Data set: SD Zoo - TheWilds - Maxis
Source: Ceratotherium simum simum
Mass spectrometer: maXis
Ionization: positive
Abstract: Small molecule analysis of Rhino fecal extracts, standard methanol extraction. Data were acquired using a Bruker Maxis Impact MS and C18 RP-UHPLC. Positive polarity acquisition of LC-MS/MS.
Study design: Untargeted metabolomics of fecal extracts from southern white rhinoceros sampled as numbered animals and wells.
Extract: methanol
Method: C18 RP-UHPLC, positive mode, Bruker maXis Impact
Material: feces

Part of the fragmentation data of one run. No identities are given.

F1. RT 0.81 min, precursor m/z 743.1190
peaks = [
    (105.071,88),
    (122.097,188),
    (540.008,40),
    (622.028,1000),
    (623.032,189)
]

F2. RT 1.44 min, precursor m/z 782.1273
peaks = [
    (144.082,1000),
    (145.083,118),
    (157.085,22),
    (161.108,248),
    (622.025,123),
    (623.034,25)
]

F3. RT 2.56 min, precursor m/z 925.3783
peaks = [
    (146.083,61),
    (188.088,93),
    (216.086,48),
    (217.089,51),
    (217.119,178),
    (223.110,46),
    (241.115,159),
    (259.129,1000),
    (260.135,111),
    (288.110,121),
    (433.183,229),
    (434.189,166),
    (546.230,49),
    (622.027,49),
    (673.296,68),
    (674.297,62),
    (691.304,167),
    (925.384,49)
]

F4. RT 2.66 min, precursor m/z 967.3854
peaks = [
    (181.097,31),
    (188.092,96),
    (199.111,31),
    (216.088,53),
    (241.117,66),
    (259.129,1000),
    (260.133,132),
    (288.112,67),
    (351.157,24),
    (457.180,29),
    (475.195,205),
    (476.192,70),
    (546.231,49),
    (655.275,54),
    (715.311,25),
    (733.315,70),
    (734.323,41),
    (967.392,26)
]

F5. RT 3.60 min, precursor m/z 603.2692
peaks = [
    (227.059,180),
    (228.064,24),
    (245.071,354),
    (246.073,43),
    (263.081,592),
    (264.083,47),
    (281.091,46),
    (415.165,1000),
    (416.168,206),
    (417.168,47),
    (433.175,62)
]

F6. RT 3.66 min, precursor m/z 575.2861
peaks = [
    (173.097,47),
    (265.133,132),
    (281.135,86),
    (297.126,56),
    (309.125,824),
    (310.132,418),
    (311.139,1000),
    (312.105,48),
    (312.144,357),
    (313.159,76),
    (435.219,49),
    (436.231,48),
    (450.202,744),
    (451.204,274),
    (452.214,271),
    (453.214,64),
    (573.340,55),
    (575.289,230)
]

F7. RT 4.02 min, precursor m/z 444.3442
peaks = [
    (136.063,106),
    (160.099,83),
    (161.099,48),
    (188.129,35),
    (223.066,95),
    (241.076,508),
    (242.080,73),
    (259.086,969),
    (260.087,107),
    (277.097,1000),
    (278.097,91),
    (295.106,102),
    (296.224,83),
    (302.194,60),
    (314.235,150),
    (427.203,37),
    (442.326,80),
    (444.344,113)
]

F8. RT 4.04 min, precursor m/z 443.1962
peaks = [
    (135.081,62),
    (160.097,191),
    (223.065,126),
    (235.129,51),
    (241.076,520),
    (259.086,855),
    (260.089,136),
    (277.096,1000),
    (278.100,98),
    (295.107,115),
    (296.223,86),
    (302.200,167),
    (314.234,58),
    (315.239,48),
    (372.240,56),
    (427.354,59),
    (441.244,56),
    (443.190,62)
]

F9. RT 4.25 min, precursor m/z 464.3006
peaks = [
    (99.084,29),
    (123.080,40),
    (128.079,28),
    (136.062,107),
    (137.051,33),
    (145.102,41),
    (150.097,38),
    (152.057,45),
    (158.102,32),
    (237.108,30),
    (248.162,31),
    (292.191,56),
    (315.171,43),
    (325.115,32),
    (461.285,28),
    (462.270,43),
    (462.327,63),
    (464.302,1000)
]

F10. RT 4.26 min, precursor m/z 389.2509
peaks = [
    (125.060,46),
    (133.101,62),
    (171.117,44),
    (203.138,46),
    (387.232,134),
    (389.249,1000)
]

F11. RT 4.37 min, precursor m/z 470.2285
peaks = [
    (107.051,75),
    (109.102,61),
    (138.055,68),
    (157.100,89),
    (158.119,491),
    (159.119,122),
    (201.162,57),
    (209.082,84),
    (223.093,59),
    (237.111,57),
    (251.094,62),
    (288.155,64),
    (289.155,79),
    (342.263,63),
    (345.144,1000),
    (397.155,60),
    (415.159,94),
    (453.298,57)
]

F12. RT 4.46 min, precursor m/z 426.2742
peaks = [
    (81.070,30),
    (119.085,46),
    (122.098,72),
    (123.042,50),
    (126.093,41),
    (145.101,31),
    (213.136,27),
    (227.159,36),
    (228.158,28),
    (237.105,53),
    (272.151,101),
    (284.163,31),
    (300.180,116),
    (301.149,47),
    (301.192,1000),
    (302.196,182),
    (303.172,48),
    (426.275,410)
]

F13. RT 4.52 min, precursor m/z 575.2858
peaks = [
    (122.060,96),
    (123.042,65),
    (140.071,812),
    (141.074,85),
    (148.076,741),
    (229.133,47),
    (287.140,1000),
    (288.142,199),
    (289.155,420),
    (290.158,129),
    (299.142,55),
    (392.196,99),
    (394.220,47),
    (434.209,316),
    (435.216,266),
    (436.219,92),
    (573.305,52),
    (575.284,136)
]

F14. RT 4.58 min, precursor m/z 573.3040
peaks = [
    (137.059,62),
    (148.075,119),
    (239.154,103),
    (241.172,92),
    (243.187,150),
    (254.180,62),
    (255.186,1000),
    (256.189,209),
    (257.191,55),
    (287.142,81),
    (289.157,70),
    (313.127,50),
    (389.245,89),
    (536.408,54),
    (555.300,272),
    (556.302,114),
    (570.334,52),
    (573.305,257)
]

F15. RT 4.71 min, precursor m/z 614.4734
peaks = [
    (137.058,67),
    (139.077,92),
    (142.123,111),
    (163.075,78),
    (180.103,1000),
    (181.104,86),
    (244.234,96),
    (285.120,67),
    (293.180,70),
    (303.139,75),
    (327.143,80),
    (358.270,91),
    (399.253,67),
    (542.956,75),
    (578.449,713),
    (579.460,266),
    (596.467,96),
    (614.474,916)
]

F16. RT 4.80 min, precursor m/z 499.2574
peaks = [
    (95.087,37),
    (181.086,33),
    (195.074,34),
    (197.081,31),
    (231.092,61),
    (251.095,105),
    (267.122,32),
    (269.107,408),
    (270.111,47),
    (287.116,646),
    (288.124,64),
    (305.128,1000),
    (306.131,127),
    (307.128,32),
    (311.149,45),
    (323.137,98),
    (497.324,40),
    (499.264,120)
]

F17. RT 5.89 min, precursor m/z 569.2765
peaks = [
    (123.042,63),
    (165.053,32),
    (177.088,28),
    (179.069,37),
    (251.126,34),
    (253.105,29),
    (267.122,26),
    (291.123,22),
    (311.142,22),
    (323.147,34),
    (325.159,26),
    (327.125,28),
    (523.236,21),
    (524.236,24),
    (541.275,28),
    (567.271,51),
    (567.358,28),
    (569.276,1000)
]

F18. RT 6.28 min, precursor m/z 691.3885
peaks = [
    (151.076,28),
    (181.087,35),
    (195.096,23),
    (209.079,33),
    (295.152,41),
    (313.257,24),
    (387.146,24),
    (462.266,30),
    (463.274,24),
    (506.256,26),
    (507.253,24),
    (534.322,36),
    (578.311,24),
    (619.328,153),
    (620.335,77),
    (688.349,23),
    (689.367,33),
    (691.390,1000)
]

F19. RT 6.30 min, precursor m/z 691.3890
peaks = [
    (95.053,43),
    (123.043,39),
    (137.057,35),
    (181.084,44),
    (195.098,93),
    (209.080,37),
    (237.111,64),
    (295.160,42),
    (367.178,64),
    (425.213,35),
    (506.241,50),
    (534.313,57),
    (578.311,54),
    (619.332,143),
    (620.337,64),
    (688.406,36),
    (691.388,1000)
]

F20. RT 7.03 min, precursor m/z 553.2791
peaks = [
    (123.042,75),
    (133.103,31),
    (237.110,49),
    (249.111,30),
    (265.103,29),
    (449.235,29),
    (479.275,33),
    (481.305,55),
    (509.253,69),
    (522.228,194),
    (523.241,112),
    (524.238,63),
    (524.268,79),
    (525.285,38),
    (535.261,29),
    (551.266,822),
    (551.359,114),
    (553.282,1000)
]

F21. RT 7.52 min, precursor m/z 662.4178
peaks = [
    (150.053,33),
    (222.111,80),
    (277.151,40),
    (335.195,41),
    (349.209,31),
    (377.204,33),
    (435.250,26),
    (462.260,110),
    (476.277,166),
    (477.280,43),
    (534.313,45),
    (548.333,73),
    (589.359,469),
    (590.361,153),
    (591.366,27),
    (605.353,20),
    (633.423,23),
    (662.420,1000)
]

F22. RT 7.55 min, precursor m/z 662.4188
peaks = [
    (222.111,65),
    (277.153,25),
    (335.195,39),
    (349.211,34),
    (363.189,19),
    (377.205,44),
    (435.248,20),
    (462.256,94),
    (463.261,26),
    (476.276,195),
    (477.277,45),
    (534.316,55),
    (548.332,76),
    (549.337,20),
    (589.359,478),
    (590.362,150),
    (591.364,39),
    (662.418,1000)
]

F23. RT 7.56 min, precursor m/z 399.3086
peaks = [
    (109.100,49),
    (123.042,93),
    (123.084,47),
    (179.103,58),
    (209.079,105),
    (339.139,35),
    (340.360,63),
    (399.308,1000)
]

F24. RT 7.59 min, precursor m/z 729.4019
peaks = [
    (123.042,57),
    (195.100,93),
    (199.150,59),
    (237.108,75),
    (277.140,48),
    (389.204,360),
    (390.203,76),
    (488.269,446),
    (489.271,163),
    (520.344,71),
    (589.358,74),
    (611.345,171),
    (627.337,67),
    (661.415,1000),
    (662.420,509),
    (663.417,52),
    (683.395,335),
    (684.393,116)
]

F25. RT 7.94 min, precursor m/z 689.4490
peaks = [
    (123.043,32),
    (181.084,54),
    (195.102,56),
    (207.102,28),
    (211.094,27),
    (255.122,39),
    (265.103,33),
    (291.235,37),
    (325.162,31),
    (329.161,41),
    (341.156,26),
    (385.194,36),
    (490.291,96),
    (501.363,28),
    (603.370,115),
    (604.378,54),
    (687.370,41),
    (689.445,1000)
]

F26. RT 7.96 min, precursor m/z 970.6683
peaks = [
    (312.956,22),
    (968.536,23),
    (970.667,1000)
]

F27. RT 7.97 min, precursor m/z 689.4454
peaks = [
    (123.044,96),
    (137.058,45),
    (181.085,66),
    (189.161,39),
    (197.078,42),
    (209.078,43),
    (216.924,39),
    (237.111,65),
    (295.150,43),
    (297.139,49),
    (327.146,57),
    (349.195,43),
    (385.185,54),
    (490.293,103),
    (603.378,140),
    (604.370,44),
    (687.428,51),
    (689.445,1000)
]

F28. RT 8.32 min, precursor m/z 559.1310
peaks = [
    (123.043,84),
    (124.048,63),
    (137.058,53),
    (151.075,43),
    (165.054,68),
    (179.064,48),
    (181.082,101),
    (193.082,50),
    (195.097,70),
    (211.096,44),
    (237.110,92),
    (293.175,53),
    (295.159,46),
    (296.148,42),
    (309.134,63),
    (312.148,63),
    (557.263,51),
    (559.130,1000)
]

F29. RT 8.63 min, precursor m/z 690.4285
peaks = [
    (80.952,68),
    (123.045,72),
    (137.057,88),
    (179.102,94),
    (181.083,75),
    (197.079,125),
    (207.102,57),
    (209.082,66),
    (237.107,101),
    (253.102,60),
    (267.119,59),
    (309.166,72),
    (311.149,116),
    (311.189,59),
    (329.153,97),
    (369.184,101),
    (385.188,89),
    (690.429,1000)
]

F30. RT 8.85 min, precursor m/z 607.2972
peaks = [
    (123.044,113),
    (179.104,61),
    (193.087,106),
    (197.079,63),
    (200.952,91),
    (205.046,58),
    (237.112,78),
    (251.123,97),
    (253.106,67),
    (277.099,54),
    (295.153,99),
    (323.148,72),
    (355.069,56),
    (461.234,73),
    (547.273,261),
    (548.268,54),
    (605.437,59),
    (607.293,1000)
]

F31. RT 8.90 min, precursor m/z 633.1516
peaks = [
    (123.042,79),
    (181.086,92),
    (195.099,68),
    (197.081,83),
    (209.078,45),
    (211.096,54),
    (226.953,57),
    (227.127,41),
    (233.117,44),
    (235.090,43),
    (237.109,105),
    (267.126,48),
    (321.218,39),
    (323.145,51),
    (329.155,74),
    (369.188,41),
    (631.328,38),
    (633.150,1000)
]

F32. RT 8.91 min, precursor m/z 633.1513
peaks = [
    (123.041,115),
    (181.082,72),
    (193.081,58),
    (195.101,73),
    (197.079,79),
    (209.076,83),
    (237.109,122),
    (255.119,104),
    (267.121,53),
    (279.119,50),
    (283.116,63),
    (287.010,53),
    (295.152,132),
    (323.156,96),
    (329.156,50),
    (385.184,68),
    (631.318,88),
    (633.150,1000)
]

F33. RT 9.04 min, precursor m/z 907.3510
peaks = [
    (123.039,46),
    (137.056,54),
    (211.091,83),
    (223.094,57),
    (226.953,51),
    (239.088,49),
    (255.118,48),
    (271.115,52),
    (337.168,45),
    (385.182,61),
    (425.210,47),
    (429.213,49),
    (455.224,48),
    (587.548,45),
    (907.348,1000)
]

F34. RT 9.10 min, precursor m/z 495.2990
peaks = [
    (123.043,70),
    (137.055,38),
    (179.073,31),
    (181.084,89),
    (193.078,36),
    (195.100,51),
    (209.081,53),
    (223.097,29),
    (237.108,116),
    (251.091,40),
    (251.127,48),
    (265.110,27),
    (267.121,42),
    (309.167,37),
    (349.160,27),
    (365.196,29),
    (493.242,40),
    (495.302,1000)
]

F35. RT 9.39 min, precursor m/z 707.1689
peaks = [
    (123.041,47),
    (137.057,46),
    (193.088,35),
    (195.103,23),
    (209.079,41),
    (211.096,48),
    (237.110,81),
    (269.132,27),
    (283.119,25),
    (291.152,23),
    (295.153,28),
    (311.142,48),
    (323.148,45),
    (351.179,39),
    (367.173,29),
    (381.182,35),
    (385.180,23),
    (707.169,1000)
]

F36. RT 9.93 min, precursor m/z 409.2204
peaks = [
    (123.044,253),
    (177.089,214),
    (179.068,821),
    (179.106,205),
    (181.083,219),
    (195.100,286),
    (209.079,226),
    (223.094,303),
    (235.132,134),
    (237.111,1000),
    (238.113,158),
    (277.139,181),
    (293.135,157),
    (295.154,199),
    (351.178,320),
    (407.203,243),
    (407.241,157),
    (409.220,375)
]

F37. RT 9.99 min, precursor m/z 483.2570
peaks = [
    (123.044,476),
    (137.058,256),
    (163.073,188),
    (179.069,250),
    (181.084,396),
    (193.084,162),
    (195.100,417),
    (197.078,205),
    (209.079,253),
    (223.095,203),
    (237.109,1000),
    (251.124,247),
    (293.136,197),
    (295.153,466),
    (351.178,209),
    (481.243,175),
    (481.278,370),
    (483.260,243)
]

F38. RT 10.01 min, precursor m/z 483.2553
peaks = [
    (123.042,543),
    (137.058,328),
    (177.089,225),
    (179.071,315),
    (181.084,405),
    (193.085,299),
    (195.099,448),
    (209.078,378),
    (223.095,285),
    (235.129,402),
    (237.109,1000),
    (251.126,216),
    (293.137,267),
    (295.152,688),
    (351.180,250),
    (353.191,211),
    (481.243,370),
    (483.256,486)
]

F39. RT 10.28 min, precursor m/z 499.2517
peaks = [
    (123.042,697),
    (137.058,326),
    (179.068,242),
    (179.106,196),
    (181.085,421),
    (193.084,333),
    (195.100,677),
    (197.078,262),
    (209.080,195),
    (223.095,197),
    (235.130,304),
    (237.110,1000),
    (251.126,292),
    (295.151,373),
    (309.165,267),
    (311.149,369),
    (369.192,231),
    (499.254,214)
]

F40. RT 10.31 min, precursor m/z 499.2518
peaks = [
    (123.042,636),
    (137.058,245),
    (179.068,436),
    (179.104,295),
    (181.084,739),
    (193.086,341),
    (195.100,453),
    (197.077,318),
    (209.080,241),
    (223.093,235),
    (235.131,283),
    (237.110,1000),
    (251.127,388),
    (255.120,349),
    (295.153,457),
    (309.165,229),
    (325.165,321),
    (497.265,252)
]

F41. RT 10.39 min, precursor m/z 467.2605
peaks = [
    (123.043,414),
    (177.088,185),
    (179.069,301),
    (181.082,262),
    (193.084,261),
    (195.100,409),
    (197.078,203),
    (209.077,199),
    (223.095,262),
    (235.130,379),
    (237.109,1000),
    (267.121,222),
    (277.141,214),
    (293.138,195),
    (295.151,411),
    (407.206,259),
    (465.243,412),
    (467.261,363)
]

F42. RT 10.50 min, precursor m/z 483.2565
peaks = [
    (123.042,438),
    (179.069,273),
    (181.084,491),
    (193.082,167),
    (195.101,436),
    (197.080,147),
    (209.078,182),
    (209.117,181),
    (221.115,205),
    (223.094,233),
    (235.131,365),
    (237.111,1000),
    (251.129,172),
    (295.152,570),
    (351.178,211),
    (353.199,209),
    (481.246,266),
    (483.256,405)
]

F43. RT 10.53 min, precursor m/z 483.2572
peaks = [
    (123.042,605),
    (137.060,280),
    (179.068,443),
    (181.084,549),
    (193.084,455),
    (195.100,421),
    (209.079,233),
    (223.094,254),
    (235.132,426),
    (237.111,1000),
    (251.127,267),
    (253.139,210),
    (293.136,221),
    (295.152,919),
    (351.177,235),
    (481.243,243),
    (481.281,231),
    (483.258,363)
]

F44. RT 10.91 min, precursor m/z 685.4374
peaks = [
    (123.043,77),
    (137.058,37),
    (179.070,36),
    (181.085,48),
    (197.079,56),
    (209.079,33),
    (226.952,36),
    (237.111,43),
    (251.127,44),
    (255.120,29),
    (295.151,57),
    (311.149,35),
    (323.150,29),
    (325.163,34),
    (329.160,29),
    (381.193,36),
    (385.188,33),
    (685.437,1000)
]

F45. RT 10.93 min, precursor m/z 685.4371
peaks = [
    (123.043,34),
    (137.058,38),
    (179.067,20),
    (181.086,28),
    (193.084,18),
    (197.079,36),
    (209.077,22),
    (211.096,18),
    (226.953,28),
    (235.093,18),
    (237.110,44),
    (255.120,27),
    (293.136,21),
    (295.155,36),
    (311.146,35),
    (325.167,19),
    (369.182,19),
    (685.437,1000)
]

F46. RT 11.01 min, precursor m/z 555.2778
peaks = [
    (123.043,534),
    (137.059,313),
    (158.965,416),
    (179.068,409),
    (181.084,623),
    (195.102,476),
    (197.080,406),
    (209.078,297),
    (216.925,256),
    (221.116,272),
    (226.952,291),
    (235.131,392),
    (237.111,1000),
    (251.126,270),
    (295.152,554),
    (311.147,300),
    (351.179,272),
    (553.294,333)
]

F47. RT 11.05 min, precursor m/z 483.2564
peaks = [
    (123.043,477),
    (137.056,153),
    (177.090,161),
    (179.070,234),
    (181.084,345),
    (193.084,264),
    (195.099,357),
    (197.078,175),
    (209.080,183),
    (223.093,137),
    (235.132,178),
    (237.110,1000),
    (251.129,134),
    (293.138,197),
    (295.154,560),
    (311.145,129),
    (481.241,194),
    (483.257,331)
]

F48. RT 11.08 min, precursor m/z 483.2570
peaks = [
    (123.042,519),
    (137.059,203),
    (177.088,168),
    (179.069,264),
    (181.085,310),
    (193.085,265),
    (195.100,356),
    (209.080,237),
    (235.132,318),
    (237.111,1000),
    (238.113,162),
    (251.126,208),
    (293.137,210),
    (295.153,545),
    (311.152,198),
    (353.195,149),
    (481.244,263),
    (483.258,209)
]

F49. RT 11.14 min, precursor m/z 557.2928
peaks = [
    (123.042,985),
    (158.965,377),
    (179.069,328),
    (181.083,619),
    (193.083,289),
    (195.100,320),
    (197.080,453),
    (209.079,337),
    (216.923,282),
    (223.095,326),
    (226.952,292),
    (237.111,1000),
    (251.125,502),
    (253.141,313),
    (295.153,653),
    (311.149,466),
    (555.304,381),
    (557.291,308)
]

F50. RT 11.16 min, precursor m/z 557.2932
peaks = [
    (123.043,913),
    (137.058,376),
    (181.085,553),
    (193.083,340),
    (195.100,550),
    (197.077,341),
    (209.081,399),
    (211.095,229),
    (223.095,312),
    (226.953,412),
    (235.132,303),
    (237.110,1000),
    (251.126,391),
    (253.139,297),
    (295.153,536),
    (311.147,293),
    (351.182,235),
    (555.278,302)
]

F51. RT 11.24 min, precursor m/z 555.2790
peaks = [
    (123.042,745),
    (137.059,409),
    (177.089,311),
    (179.069,353),
    (181.083,762),
    (193.085,417),
    (195.100,595),
    (197.079,352),
    (209.076,267),
    (223.093,356),
    (226.953,293),
    (235.132,387),
    (237.111,1000),
    (251.125,356),
    (253.104,316),
    (295.154,771),
    (311.149,483),
    (553.291,337)
]

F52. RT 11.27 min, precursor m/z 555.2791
peaks = [
    (123.043,958),
    (137.058,440),
    (158.966,264),
    (179.069,343),
    (181.084,761),
    (193.084,365),
    (195.099,521),
    (197.080,469),
    (209.079,267),
    (221.115,280),
    (226.952,273),
    (237.110,1000),
    (251.127,433),
    (293.135,250),
    (295.152,775),
    (311.147,370),
    (553.303,368),
    (555.283,309)
]

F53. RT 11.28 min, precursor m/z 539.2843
peaks = [
    (123.044,118),
    (179.069,77),
    (181.085,85),
    (195.101,75),
    (223.095,89),
    (235.131,66),
    (237.110,202),
    (251.123,72),
    (253.143,68),
    (279.120,77),
    (281.297,125),
    (282.280,1000),
    (283.284,191),
    (295.154,154),
    (299.306,152),
    (351.177,66),
    (353.194,63),
    (539.290,64)
]

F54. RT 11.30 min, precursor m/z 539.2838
peaks = [
    (123.042,155),
    (137.057,56),
    (179.068,68),
    (181.085,98),
    (193.084,77),
    (195.100,88),
    (209.080,58),
    (237.110,168),
    (251.127,56),
    (281.296,141),
    (282.281,1000),
    (283.285,184),
    (295.152,143),
    (299.306,218),
    (309.169,70),
    (353.192,55),
    (537.265,63),
    (539.282,75)
]

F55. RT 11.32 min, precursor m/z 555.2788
peaks = [
    (123.042,562),
    (137.058,524),
    (158.964,284),
    (179.069,320),
    (181.085,493),
    (195.100,528),
    (197.081,302),
    (226.952,323),
    (235.131,305),
    (237.112,1000),
    (239.128,266),
    (251.126,478),
    (267.120,282),
    (295.153,417),
    (311.145,297),
    (351.179,289),
    (553.303,276),
    (555.285,312)
]

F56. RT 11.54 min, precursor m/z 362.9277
peaks = [
    (90.978,1000),
    (123.043,107),
    (158.965,643),
    (177.087,119),
    (179.071,191),
    (191.069,107),
    (193.084,309),
    (195.105,112),
    (209.081,131),
    (211.095,111),
    (226.951,291),
    (237.110,196),
    (291.160,151),
    (295.118,128),
    (305.140,115),
    (307.151,382),
    (361.242,198),
    (361.274,188)
]

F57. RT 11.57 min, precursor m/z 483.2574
peaks = [
    (123.043,565),
    (137.059,223),
    (177.090,151),
    (179.069,475),
    (181.086,382),
    (193.085,172),
    (195.101,427),
    (209.081,250),
    (211.095,162),
    (223.094,317),
    (235.131,251),
    (237.110,1000),
    (251.125,204),
    (295.152,612),
    (351.178,204),
    (353.191,242),
    (481.244,193),
    (483.254,242)
]

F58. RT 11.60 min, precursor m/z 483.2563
peaks = [
    (123.043,573),
    (137.058,211),
    (177.089,177),
    (179.070,435),
    (181.084,281),
    (193.083,335),
    (195.100,427),
    (209.079,172),
    (221.115,186),
    (223.092,255),
    (235.132,306),
    (237.110,1000),
    (251.127,165),
    (295.154,449),
    (351.177,281),
    (353.194,194),
    (481.239,219),
    (483.251,228)
]

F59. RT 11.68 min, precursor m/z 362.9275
peaks = [
    (90.978,1000),
    (121.064,127),
    (123.044,97),
    (158.965,565),
    (179.066,150),
    (193.084,375),
    (195.100,122),
    (209.080,97),
    (223.089,117),
    (226.953,363),
    (235.092,121),
    (237.110,251),
    (295.117,136),
    (295.153,101),
    (305.139,136),
    (307.113,116),
    (307.149,241),
    (361.235,164)
]

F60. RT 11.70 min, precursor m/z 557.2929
peaks = [
    (123.043,854),
    (137.059,357),
    (158.964,281),
    (179.069,379),
    (181.085,804),
    (193.083,336),
    (195.101,625),
    (197.078,408),
    (209.079,320),
    (235.129,344),
    (237.112,1000),
    (251.127,322),
    (253.144,332),
    (255.122,339),
    (295.153,605),
    (311.148,477),
    (555.279,280),
    (557.298,302)
]

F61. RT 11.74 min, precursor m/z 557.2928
peaks = [
    (123.042,928),
    (137.059,443),
    (158.964,324),
    (179.069,301),
    (181.084,1000),
    (193.085,302),
    (195.100,633),
    (197.079,401),
    (209.080,365),
    (223.096,323),
    (226.953,317),
    (235.130,307),
    (237.113,978),
    (251.128,557),
    (295.151,479),
    (311.148,444),
    (555.306,361),
    (557.296,387)
]

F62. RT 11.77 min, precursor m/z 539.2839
peaks = [
    (123.043,1000),
    (137.058,389),
    (179.069,368),
    (181.084,626),
    (195.100,493),
    (200.955,274),
    (209.079,275),
    (235.133,332),
    (237.110,988),
    (251.126,427),
    (267.124,254),
    (282.281,405),
    (293.137,326),
    (295.153,896),
    (351.179,307),
    (353.192,308),
    (537.274,394),
    (539.285,294)
]

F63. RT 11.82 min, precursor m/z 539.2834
peaks = [
    (123.042,606),
    (137.059,334),
    (179.069,314),
    (181.084,432),
    (193.083,272),
    (195.100,759),
    (197.079,329),
    (221.115,280),
    (223.095,331),
    (235.133,271),
    (237.111,1000),
    (251.126,480),
    (282.280,309),
    (293.138,319),
    (295.151,655),
    (351.179,295),
    (537.264,292),
    (539.287,404)
]

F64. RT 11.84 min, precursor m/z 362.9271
peaks = [
    (90.978,1000),
    (121.064,197),
    (123.042,198),
    (158.965,736),
    (179.068,157),
    (191.067,169),
    (193.085,256),
    (195.099,169),
    (209.083,128),
    (226.952,201),
    (237.109,318),
    (295.115,149),
    (305.141,166),
    (305.212,197),
    (307.153,264),
    (361.157,241),
    (361.235,225),
    (361.271,137)
]

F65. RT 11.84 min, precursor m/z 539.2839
peaks = [
    (123.043,642),
    (137.059,271),
    (179.071,408),
    (181.084,506),
    (193.085,509),
    (195.100,387),
    (200.955,347),
    (209.081,370),
    (221.116,242),
    (235.131,271),
    (237.111,1000),
    (251.129,431),
    (255.122,252),
    (277.143,295),
    (282.283,267),
    (295.151,573),
    (537.273,305),
    (539.281,305)
]

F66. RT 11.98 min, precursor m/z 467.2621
peaks = [
    (123.042,379),
    (177.088,275),
    (179.069,184),
    (181.086,209),
    (193.084,200),
    (195.100,406),
    (209.078,265),
    (221.114,231),
    (223.094,261),
    (235.132,294),
    (237.111,1000),
    (279.156,210),
    (293.137,227),
    (293.176,190),
    (295.154,300),
    (409.222,263),
    (465.240,438),
    (467.258,333)
]
